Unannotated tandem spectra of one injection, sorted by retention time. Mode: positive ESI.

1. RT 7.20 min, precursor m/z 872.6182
[259.097   7; 277.109   10; 287.096   10; 305.106   21; 323.116   23; 362.161   17; 588.353   6; 700.478   12; 701.476   6; 703.445   6; 755.539   7; 760.502   8; 812.604   19; 813.611   8; 815.570   18; 816.571   9; 870.610   36; 871.093   15; 872.621   100]

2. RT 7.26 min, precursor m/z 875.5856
[241.083   5; 259.095   11; 277.108   9; 287.084   5; 305.103   20; 323.114   34; 362.168   5; 420.201   5; 531.312   4; 588.356   4; 591.316   4; 643.419   8; 644.415   4; 703.442   5; 704.443   5; 755.549   6; 756.552   4; 760.497   5; 812.588   8; 815.563   11; 816.571   6; 871.608   12; 872.626   37; 873.628   23; 875.592   100]

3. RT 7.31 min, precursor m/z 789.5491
[235.097   2; 279.089   8; 297.097   6; 453.172   2; 505.279   10; 506.280   3; 562.338   3; 565.299   4; 617.403   9; 618.403   4; 674.452   4; 675.468   3; 677.426   9; 678.434   6; 729.528   10; 730.528   4; 786.583   17; 787.591   11; 789.551   100]

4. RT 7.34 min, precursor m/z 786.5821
[207.094   12; 235.094   11; 261.079   8; 279.087   45; 280.088   7; 297.095   21; 353.158   9; 450.210   7; 505.279   34; 506.277   6; 562.337   12; 565.302   11; 617.402   56; 618.407   11; 674.463   23; 675.465   10; 677.422   38; 678.432   11; 729.526   52; 730.538   15; 784.569   25; 785.041   7; 786.584   100]

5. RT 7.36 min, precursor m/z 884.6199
[284.165   6; 346.160   5; 356.150   6; 374.163   14; 375.165   7; 392.176   6; 600.346   6; 712.483   16; 713.502   8; 772.500   6; 773.510   6; 824.603   14; 825.607   8; 880.605   6; 884.624   100]

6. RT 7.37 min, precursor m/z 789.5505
[207.101   1; 217.083   1; 233.078   2; 235.096   2; 251.089   1; 261.079   3; 279.085   9; 280.100   1; 297.097   6; 353.158   1; 393.155   2; 505.279   6; 506.280   1; 561.342   1; 562.339   1; 565.296   2; 617.401   11; 618.402   4; 619.403   2; 673.452   1; 674.456   3; 675.456   1; 677.425   6; 678.428   3; 729.528   9; 730.532   6; 731.547   1; 786.584   12; 787.589   7; 789.550   100]

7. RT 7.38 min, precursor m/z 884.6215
[300.166   8; 302.174   6; 328.156   9; 330.171   3; 346.172   4; 356.144   4; 374.160   12; 375.163   4; 600.351   6; 712.478   8; 713.484   6; 772.501   4; 773.504   3; 824.601   11; 825.600   8; 881.594   4; 884.623   100]

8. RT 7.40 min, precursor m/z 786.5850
[251.091   15; 261.074   29; 279.087   67; 280.092   21; 297.100   45; 353.156   13; 505.274   45; 562.336   16; 617.407   64; 618.403   16; 672.438   19; 673.463   20; 674.462   36; 675.470   18; 677.427   27; 729.531   79; 730.533   13; 784.569   40; 784.859   13; 786.579   100]

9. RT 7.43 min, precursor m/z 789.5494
[207.099   2; 233.080   4; 251.096   3; 261.078   9; 279.088   14; 280.092   3; 297.097   7; 298.104   1; 361.237   3; 505.282   6; 561.341   1; 562.340   1; 565.297   2; 617.407   10; 618.416   2; 673.473   1; 674.467   1; 677.427   4; 678.448   2; 729.531   10; 730.533   6; 731.538   1; 785.552   4; 786.054   3; 786.582   9; 787.594   3; 789.554   100]

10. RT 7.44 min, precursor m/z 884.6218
[328.160   5; 374.167   6; 600.358   5; 712.479   11; 713.484   10; 824.606   13; 825.611   7; 880.608   8; 884.625   100]

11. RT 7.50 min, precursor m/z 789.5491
[233.079   6; 251.096   7; 261.083   5; 279.089   26; 280.089   3; 297.100   11; 361.231   3; 505.283   6; 617.409   7; 618.416   3; 678.455   3; 729.526   6; 730.538   3; 785.559   8; 786.055   9; 786.569   8; 787.594   5; 789.556   100]

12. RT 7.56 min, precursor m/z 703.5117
[367.136   1; 461.249   1; 462.259   1; 479.263   6; 480.266   3; 535.323   1; 591.388   17; 592.391   5; 593.401   1; 703.513   100]

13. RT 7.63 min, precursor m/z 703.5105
[479.262   7; 480.265   3; 591.383   16; 592.389   5; 701.531   5; 703.509   100]

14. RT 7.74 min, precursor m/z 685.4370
[685.442   100]

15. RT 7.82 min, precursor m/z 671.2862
[265.960   7; 537.393   10; 667.776   4; 671.294   100]

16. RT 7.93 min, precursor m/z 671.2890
[265.962   8; 671.291   100]

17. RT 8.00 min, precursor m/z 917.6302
[287.090   7; 333.095   6; 351.103   16; 633.364   5; 745.488   13; 805.506   6; 857.609   14; 858.614   14; 859.621   6; 914.667   13; 915.657   5; 917.633   100]

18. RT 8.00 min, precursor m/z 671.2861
[671.290   100]

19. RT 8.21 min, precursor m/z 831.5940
[607.351   7; 719.465   18; 720.480   5; 831.595   100]

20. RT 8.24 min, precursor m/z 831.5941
[607.345   8; 719.474   14; 720.470   8; 721.490   4; 831.592   100]

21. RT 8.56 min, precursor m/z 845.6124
[265.957   7; 279.087   9; 297.098   8; 477.256   4; 561.336   10; 621.360   8; 622.366   6; 673.464   16; 674.468   8; 730.516   12; 731.519   4; 733.492   13; 734.498   8; 785.584   10; 786.597   8; 831.596   4; 841.603   8; 842.646   27; 843.645   19; 845.608   100]

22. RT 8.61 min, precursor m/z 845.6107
[189.085   2; 207.099   3; 251.087   4; 261.083   2; 279.088   10; 280.091   2; 297.098   6; 298.097   2; 449.219   2; 561.343   8; 562.347   2; 621.354   2; 673.466   14; 674.466   6; 675.471   2; 730.530   3; 731.531   2; 733.489   9; 734.499   4; 735.493   2; 785.589   10; 786.597   4; 787.592   2; 841.601   2; 842.652   10; 843.648   10; 845.610   100]

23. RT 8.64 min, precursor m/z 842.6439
[251.088   22; 279.086   75; 297.096   35; 449.215   20; 561.341   59; 618.403   16; 621.371   23; 673.463   73; 674.471   13; 728.519   15; 730.523   30; 731.510   15; 733.487   33; 734.490   15; 785.587   60; 786.597   18; 840.635   27; 840.916   21; 842.645   100]

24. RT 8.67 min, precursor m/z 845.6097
[233.080   2; 251.092   2; 261.076   6; 279.086   13; 297.097   8; 449.210   2; 561.341   7; 562.349   2; 604.461   2; 621.358   3; 673.467   10; 674.465   8; 730.522   3; 731.526   3; 733.487   7; 734.492   3; 735.502   2; 785.594   12; 786.598   5; 787.601   3; 841.598   2; 842.650   9; 843.651   7; 845.613   100]

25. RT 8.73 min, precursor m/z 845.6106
[207.097   3; 235.095   4; 251.088   4; 265.962   2; 279.086   11; 280.085   3; 297.095   9; 561.341   7; 562.353   3; 621.366   2; 673.472   13; 674.475   6; 733.489   7; 785.594   14; 786.599   6; 841.593   3; 842.637   5; 843.642   3; 845.613   100]

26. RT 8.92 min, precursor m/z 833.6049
[833.599   100]

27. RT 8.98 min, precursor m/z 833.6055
[832.850   2; 833.200   2; 833.602   100]

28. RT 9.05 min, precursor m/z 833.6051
[833.183   5; 833.606   100]

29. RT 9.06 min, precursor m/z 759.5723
[423.198   5; 535.321   9; 536.332   3; 647.449   22; 648.458   12; 759.576   100]

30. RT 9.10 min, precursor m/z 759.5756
[405.189   2; 423.198   3; 517.311   2; 535.327   14; 536.331   3; 647.449   22; 648.452   11; 649.456   2; 759.577   100]

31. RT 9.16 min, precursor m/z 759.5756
[265.964   2; 423.204   3; 535.323   11; 536.325   3; 647.450   21; 648.456   9; 649.449   2; 759.579   100]

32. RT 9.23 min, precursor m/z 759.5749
[423.203   2; 517.320   3; 535.326   10; 536.328   4; 537.331   1; 647.454   26; 648.457   10; 649.464   1; 759.580   100]

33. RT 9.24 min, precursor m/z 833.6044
[226.947   6; 831.588   9; 833.609   100]

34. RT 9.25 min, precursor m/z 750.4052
[653.321   2; 693.352   11; 694.356   5; 695.358   5; 709.385   100; 710.388   49; 711.385   46; 712.387   13]

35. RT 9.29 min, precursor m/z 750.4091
[693.354   8; 694.356   4; 695.351   4; 709.387   100; 710.389   45; 711.385   46; 712.387   11]

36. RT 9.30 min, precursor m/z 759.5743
[423.202   4; 535.327   12; 536.327   7; 647.452   19; 648.459   8; 713.382   4; 714.384   7; 759.580   100]

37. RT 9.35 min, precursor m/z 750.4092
[653.321   2; 693.352   9; 694.357   4; 695.352   4; 709.386   100; 710.389   45; 711.383   42; 712.386   11]

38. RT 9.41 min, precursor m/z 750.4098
[265.963   3; 653.319   3; 693.352   8; 694.351   5; 695.353   5; 709.385   100; 710.391   52; 711.385   60; 712.384   13; 713.392   2; 746.514   2; 747.025   5; 747.524   9; 748.029   2; 748.530   4]

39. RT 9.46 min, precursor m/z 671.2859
[265.963   14; 669.378   7; 671.293   100]

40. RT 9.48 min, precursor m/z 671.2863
[265.960   8; 671.292   100]

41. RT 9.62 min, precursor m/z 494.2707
[428.229   5; 469.260   16; 494.273   100]

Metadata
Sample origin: Pseudomonas fluorescens
Mass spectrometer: Bruker micrOTOF II
Study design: LC-MS/MS of a large collection of Pseudomonas fluorescens isolates from the wheat rhizosphere (UK). Each run is a different isolate; there is no treatment or control design.
Setting: wheat rhizosphere
Method: Bruker micrOTOF II LC-MS/MS
Study: Large Pseudomonas UK Collection
